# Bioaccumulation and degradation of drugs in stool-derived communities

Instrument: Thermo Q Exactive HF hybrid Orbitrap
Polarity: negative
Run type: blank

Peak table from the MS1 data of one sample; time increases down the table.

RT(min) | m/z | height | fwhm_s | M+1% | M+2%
1.51 | 297.1531 | 1.0e5 | 12 | - | -
1.51 | 204.9926 | 8.3e4 | 14 | - | -
1.51 | 351.0450 | 4.5e4 | 45 | - | -
1.51 | 145.0075 | 4.1e4 | 22 | - | -
1.51 | 248.9991 | 3.7e4 | 15 | - | -
1.51 | 341.0256 | 3.6e4 | 14 | - | -
1.51 | 407.0342 | 3.5e4 | 3 | - | -
1.51 | 299.0325 | 3.2e4 | 6 | - | -
1.51 | 147.0056 | 3.1e4 | 3 | - | -
1.51 | 431.0522 | 2.7e4 | 5 | - | -
1.51 | 267.0098 | 6.6e4 | 52 | - | -
1.51 | 265.0306 | 4.2e4 | 51 | - | -
1.51 | 334.9973 | 3.5e4 | 9 | - | -
1.51 | 199.0019 | 3.5e4 | 13 | - | -
1.51 | 126.0189 | 3.3e4 | 24 | - | -
1.51 | 431.0336 | 3.3e4 | 12 | - | -
1.51 | 421.0325 | 3.0e4 | 3 | - | -
1.51 | 443.0352 | 2.7e4 | 5 | - | -
1.51 | 358.9954 | 2.6e4 | 6 | - | -
1.52 | 286.9962 | 5.1e4 | 45 | - | -
1.52 | 185.0025 | 4.1e4 | 21 | - | -
1.52 | 325.0113 | 4.0e4 | 21 | - | -
1.52 | 203.0133 | 3.9e4 | 23 | - | -
1.52 | 122.0329 | 2.8e4 | 6 | - | -
1.52 | 112.0032 | 2.6e4 | 3 | - | -
1.53 | 347.0337 | 5.4e4 | 55 | - | -
1.53 | 369.0190 | 5.4e4 | 43 | - | -
1.53 | 315.0090 | 3.9e4 | 39 | - | -
1.53 | 419.0161 | 3.7e4 | 10 | - | -
1.53 | 363.0091 | 3.1e4 | 8 | - | -
1.53 | 212.9976 | 2.8e4 | 3 | - | -
1.53 | 322.9969 | 2.8e4 | 3 | - | -
1.53 | 305.2157 | 2.3e5 | 9 | - | -
1.53 | 319.2313 | 1.1e5 | 7 | - | -
1.53 | 137.0237 | 8.9e4 | 24 | - | -
1.53 | 368.9994 | 3.4e4 | 9 | - | -
1.53 | 263.0349 | 3.3e4 | 8 | - | -
1.53 | 261.0181 | 3.2e4 | 7 | - | -
1.53 | 415.0410 | 3.0e4 | 3 | - | -
1.53 | 92.9191 | 2.7e4 | 2 | - | -
